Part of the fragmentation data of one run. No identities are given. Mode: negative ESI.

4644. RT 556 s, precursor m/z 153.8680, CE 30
85.0031 (I=49)
87.9992 (I=11)
93.0453 (I=4)
105.8489 (I=5)
127.0253 (I=54)
153.8682 (I=100)

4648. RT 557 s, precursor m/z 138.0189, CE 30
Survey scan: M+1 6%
66.8966 (I=10)
96.9591 (I=16)
108.0211 (I=84)
138.0188 (I=100)

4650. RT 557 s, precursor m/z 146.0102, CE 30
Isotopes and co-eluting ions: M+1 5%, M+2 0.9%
61.9872 (I=100)
146.0106 (I=1)

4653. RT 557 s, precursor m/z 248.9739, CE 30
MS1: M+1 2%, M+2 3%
69.1028 (I=41)
165.0904 (I=90)
240.1127 (I=45)
248.9738 (I=100)

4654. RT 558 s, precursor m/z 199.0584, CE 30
50.9656 (I=3)
57.9744 (I=7)
61.9871 (I=100)
136.8619 (I=5)
162.8389 (I=31)
164.8352 (I=28)
165.0878 (I=5)
173.0663 (I=5)

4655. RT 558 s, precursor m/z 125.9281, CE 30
50.1219 (I=5)
69.4573 (I=6)
80.4408 (I=5)
125.9281 (I=100)

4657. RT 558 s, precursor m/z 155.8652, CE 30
57.9744 (I=100)
61.9873 (I=4)
85.0035 (I=9)
89.0231 (I=5)
108.9896 (I=5)
111.8790 (I=4)
155.8647 (I=36)

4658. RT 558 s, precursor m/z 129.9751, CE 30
61.9871 (I=100)
92.6308 (I=1)

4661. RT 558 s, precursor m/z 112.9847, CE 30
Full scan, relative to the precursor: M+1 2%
68.9946 (I=100)
112.9848 (I=3)

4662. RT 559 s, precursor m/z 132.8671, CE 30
61.9870 (I=3)
63.9913 (I=2)
68.9945 (I=100)
107.8694 (I=2)
112.9846 (I=31)
115.0027 (I=2)
115.9198 (I=11)
132.8671 (I=87)

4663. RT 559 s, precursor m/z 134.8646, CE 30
65.0133 (I=2)
99.9247 (I=9)
134.8648 (I=100)

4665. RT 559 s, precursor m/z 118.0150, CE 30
65.9169 (I=3)
66.0085 (I=100)
72.0303 (I=4)
100.9248 (I=34)
101.9237 (I=6)
118.0152 (I=79)

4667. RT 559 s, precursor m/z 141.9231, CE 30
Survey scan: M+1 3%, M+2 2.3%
99.9248 (I=100)
100.9249 (I=4)
109.9330 (I=5)
141.9231 (I=5)

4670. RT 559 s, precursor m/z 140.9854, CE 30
68.9944 (I=7)
89.0237 (I=4)
99.9249 (I=100)
109.9329 (I=8)

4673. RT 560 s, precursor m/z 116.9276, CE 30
59.0128 (I=1)
66.0086 (I=4)
73.0282 (I=2)
90.0090 (I=1)
99.9248 (I=25)
100.9251 (I=3)
116.9277 (I=100)

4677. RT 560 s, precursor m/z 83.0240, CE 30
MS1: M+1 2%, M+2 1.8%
66.9580 (I=4)
83.0240 (I=100)

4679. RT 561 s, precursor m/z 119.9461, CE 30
51.4384 (I=2)
61.9871 (I=100)
63.7633 (I=2)
64.2058 (I=3)
73.6441 (I=3)
84.1962 (I=3)
84.3621 (I=3)
92.6296 (I=4)
102.9222 (I=3)
111.1772 (I=3)

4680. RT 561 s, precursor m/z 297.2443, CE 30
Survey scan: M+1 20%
112.9845 (I=20)
113.0693 (I=8)
165.0941 (I=8)
175.0947 (I=9)
190.0907 (I=9)
297.2448 (I=100)

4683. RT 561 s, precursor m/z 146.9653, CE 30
61.9871 (I=100)

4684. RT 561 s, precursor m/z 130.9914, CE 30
61.9872 (I=100)

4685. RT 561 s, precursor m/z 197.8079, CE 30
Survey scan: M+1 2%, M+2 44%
55.8973 (I=1)
60.9669 (I=2)
61.9869 (I=12)
65.9080 (I=2)
68.9942 (I=3)
103.9756 (I=8)
160.8417 (I=40)
162.8389 (I=100)
165.0851 (I=4)
165.1356 (I=2)
197.8079 (I=45)

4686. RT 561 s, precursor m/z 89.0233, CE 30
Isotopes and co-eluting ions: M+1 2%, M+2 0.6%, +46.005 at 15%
60.8835 (I=3)
65.5834 (I=3)
71.0124 (I=3)
73.0222 (I=3)
79.6528 (I=3)
89.0233 (I=100)

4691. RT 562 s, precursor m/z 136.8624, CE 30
66.0084 (I=6)
93.0333 (I=26)
99.9249 (I=9)
108.0203 (I=8)
109.0509 (I=33)
136.8623 (I=100)

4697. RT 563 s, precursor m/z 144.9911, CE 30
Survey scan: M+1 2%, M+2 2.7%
58.8995 (I=4)
80.9946 (I=32)
83.0086 (I=4)
83.0341 (I=5)
83.0488 (I=8)
99.0804 (I=10)
101.0596 (I=7)
111.9341 (I=6)
115.9198 (I=100)

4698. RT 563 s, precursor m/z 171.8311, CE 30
61.9871 (I=9)
99.9246 (I=9)
110.0301 (I=6)
134.8646 (I=100)
136.8625 (I=92)
153.1250 (I=6)
154.9465 (I=44)
163.1142 (I=6)
165.0935 (I=11)
165.1374 (I=6)
171.8313 (I=32)

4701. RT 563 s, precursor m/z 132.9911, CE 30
50.9300 (I=2)
61.9869 (I=2)
63.9910 (I=2)
68.9945 (I=100)
112.9847 (I=32)
115.0025 (I=3)
115.9200 (I=15)

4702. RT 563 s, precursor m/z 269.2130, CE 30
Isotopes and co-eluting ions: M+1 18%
61.9925 (I=11)
70.9506 (I=11)
71.0488 (I=13)
78.0183 (I=12)
94.9350 (I=10)
165.0877 (I=17)
192.0137 (I=13)
225.2229 (I=63)
269.2139 (I=100)

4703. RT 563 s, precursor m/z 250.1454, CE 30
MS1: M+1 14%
62.0861 (I=5)
68.9945 (I=11)
112.9848 (I=33)
135.0095 (I=5)
165.0852 (I=8)
250.1453 (I=100)

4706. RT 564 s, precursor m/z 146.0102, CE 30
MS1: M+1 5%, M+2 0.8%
61.9871 (I=100)

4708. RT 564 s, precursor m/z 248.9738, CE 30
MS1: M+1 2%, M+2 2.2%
52.4629 (I=22)
57.4723 (I=19)
59.1154 (I=20)
92.6256 (I=100)
92.6310 (I=53)
160.8159 (I=24)
165.0885 (I=58)
248.9760 (I=93)

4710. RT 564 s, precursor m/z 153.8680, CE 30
85.0033 (I=30)
87.9993 (I=20)
90.9456 (I=4)
127.0255 (I=42)
153.8680 (I=100)

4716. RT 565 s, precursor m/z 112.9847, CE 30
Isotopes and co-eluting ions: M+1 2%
68.9946 (I=100)
112.9847 (I=3)

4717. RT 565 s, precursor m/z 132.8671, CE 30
61.9870 (I=2)
63.9914 (I=2)
68.0960 (I=2)
68.9946 (I=100)
90.0088 (I=1)
106.0036 (I=2)
106.0399 (I=3)
112.9847 (I=36)
115.9197 (I=11)
132.8671 (I=88)

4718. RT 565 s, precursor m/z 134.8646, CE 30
99.9248 (I=14)
134.8650 (I=100)

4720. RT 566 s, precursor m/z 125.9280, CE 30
53.8974 (I=5)
58.5318 (I=5)
74.7066 (I=5)
77.6169 (I=6)
92.1328 (I=7)
125.9281 (I=100)

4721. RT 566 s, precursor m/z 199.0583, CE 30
57.9743 (I=6)
61.9872 (I=100)
83.9083 (I=5)
162.8387 (I=73)
164.8357 (I=59)
165.0862 (I=6)
165.0984 (I=6)

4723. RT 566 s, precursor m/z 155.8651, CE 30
56.0488 (I=4)
57.9745 (I=100)
77.8969 (I=4)
80.9643 (I=6)
85.0034 (I=37)
87.0781 (I=4)
155.8651 (I=53)

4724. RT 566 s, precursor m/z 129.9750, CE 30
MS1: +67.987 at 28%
61.9871 (I=100)

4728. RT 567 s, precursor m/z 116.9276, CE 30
59.0125 (I=1)
66.0085 (I=5)
73.0282 (I=1)
90.0082 (I=1)
99.9248 (I=25)
100.9250 (I=3)
116.9277 (I=100)

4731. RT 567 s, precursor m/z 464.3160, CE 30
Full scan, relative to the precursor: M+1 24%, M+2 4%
78.9579 (I=100)
140.0108 (I=31)
165.0943 (I=6)
165.1409 (I=5)
189.9456 (I=4)
196.0383 (I=27)
267.2710 (I=24)
368.2629 (I=4)
432.0740 (I=5)
464.3167 (I=52)

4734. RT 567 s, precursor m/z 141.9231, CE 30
99.9248 (I=100)
100.9251 (I=6)
109.9329 (I=7)
141.9233 (I=13)

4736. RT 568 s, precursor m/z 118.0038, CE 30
66.0085 (I=100)
83.9448 (I=4)
100.9250 (I=20)
118.0038 (I=15)

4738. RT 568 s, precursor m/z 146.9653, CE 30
61.9871 (I=100)

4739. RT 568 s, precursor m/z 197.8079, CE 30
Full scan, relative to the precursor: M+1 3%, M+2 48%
61.9870 (I=10)
103.9757 (I=4)
142.1191 (I=1)
160.8419 (I=38)
162.8388 (I=100)
165.0956 (I=2)
165.1493 (I=2)
197.8080 (I=44)

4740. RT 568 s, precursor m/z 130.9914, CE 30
61.9872 (I=100)
130.9917 (I=1)

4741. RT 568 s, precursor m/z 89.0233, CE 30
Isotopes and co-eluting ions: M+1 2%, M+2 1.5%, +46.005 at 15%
55.5424 (I=3)
55.5502 (I=3)
71.0128 (I=3)
71.0208 (I=3)
74.1533 (I=4)
89.0233 (I=100)

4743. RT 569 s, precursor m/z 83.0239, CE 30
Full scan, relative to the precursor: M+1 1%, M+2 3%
63.0766 (I=3)
65.2419 (I=3)
72.7897 (I=3)
83.0240 (I=100)

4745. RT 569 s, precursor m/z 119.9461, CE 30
53.1966 (I=3)
60.5905 (I=3)
61.9871 (I=100)
84.4283 (I=3)

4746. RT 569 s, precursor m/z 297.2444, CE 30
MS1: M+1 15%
56.9625 (I=9)
68.9943 (I=18)
89.1144 (I=10)
112.9845 (I=20)
126.8653 (I=11)
165.0379 (I=12)
165.0775 (I=13)
165.0896 (I=16)
165.1376 (I=15)
237.8188 (I=11)
297.2439 (I=100)

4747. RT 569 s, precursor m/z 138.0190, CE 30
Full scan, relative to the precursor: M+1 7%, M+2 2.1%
96.9591 (I=38)
108.0207 (I=56)
138.0190 (I=100)

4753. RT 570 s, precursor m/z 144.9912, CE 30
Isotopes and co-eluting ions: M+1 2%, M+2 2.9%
80.9947 (I=50)
83.0491 (I=7)
84.9086 (I=4)
99.0805 (I=6)
101.0596 (I=8)
102.8479 (I=5)
110.9927 (I=5)
115.9200 (I=100)

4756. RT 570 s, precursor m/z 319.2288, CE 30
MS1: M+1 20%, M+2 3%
50.3011 (I=35)
50.7632 (I=39)
58.6296 (I=31)
65.6816 (I=36)
82.5398 (I=40)
92.6274 (I=62)
165.0695 (I=70)
176.5653 (I=45)
319.2296 (I=100)

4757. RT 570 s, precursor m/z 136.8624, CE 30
93.0334 (I=9)
99.9247 (I=12)
109.0511 (I=21)
136.8623 (I=100)

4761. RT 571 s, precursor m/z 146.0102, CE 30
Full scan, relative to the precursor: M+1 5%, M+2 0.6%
61.9871 (I=100)
146.0108 (I=2)

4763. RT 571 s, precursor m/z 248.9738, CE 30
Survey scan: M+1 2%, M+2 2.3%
53.0029 (I=14)
55.9800 (I=17)
142.8320 (I=20)
144.9317 (I=19)
165.0915 (I=34)
212.2716 (I=20)
248.9745 (I=100)

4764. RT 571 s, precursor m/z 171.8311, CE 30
115.9199 (I=6)
134.8645 (I=100)
134.8946 (I=6)
136.8620 (I=96)
152.9598 (I=6)
154.9470 (I=30)
165.0861 (I=7)
165.1423 (I=6)
171.8322 (I=10)

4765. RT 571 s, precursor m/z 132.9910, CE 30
56.9266 (I=1)
61.9871 (I=2)
66.9790 (I=1)
68.9946 (I=100)
106.0403 (I=2)
112.9847 (I=28)
115.9202 (I=14)
115.9270 (I=2)

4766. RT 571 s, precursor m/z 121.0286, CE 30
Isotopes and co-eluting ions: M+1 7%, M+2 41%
61.9871 (I=34)
87.0092 (I=7)
93.0337 (I=16)
121.0287 (I=100)

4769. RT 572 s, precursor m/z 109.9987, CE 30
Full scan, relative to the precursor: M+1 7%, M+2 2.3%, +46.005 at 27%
51.1858 (I=9)
55.7480 (I=11)
58.6084 (I=9)
69.5829 (I=12)
79.5306 (I=10)
79.6112 (I=10)
88.8691 (I=13)
109.9985 (I=100)

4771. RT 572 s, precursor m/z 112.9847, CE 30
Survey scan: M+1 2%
68.9946 (I=100)
112.9848 (I=3)

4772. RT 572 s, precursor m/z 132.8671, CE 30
68.9946 (I=100)
71.0125 (I=2)
72.8988 (I=1)
79.8793 (I=1)
93.9332 (I=1)
97.9302 (I=2)
112.9847 (I=33)
115.9197 (I=12)
132.8672 (I=86)

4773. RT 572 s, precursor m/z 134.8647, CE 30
99.9248 (I=17)
134.8649 (I=100)

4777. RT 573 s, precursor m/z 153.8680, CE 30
70.0202 (I=3)
85.0033 (I=31)
87.9994 (I=8)
127.0253 (I=42)
153.8680 (I=100)

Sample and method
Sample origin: Homo sapiens
MS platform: Thermo Q Exactive Orbitrap
Material: cultured cells
Time: 24 h
Method: negative mode, reversed phase
Treatment: normoxia (control)
Strain: 5637 bladder cancer cell line
This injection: sample source: 5637 cells
Project: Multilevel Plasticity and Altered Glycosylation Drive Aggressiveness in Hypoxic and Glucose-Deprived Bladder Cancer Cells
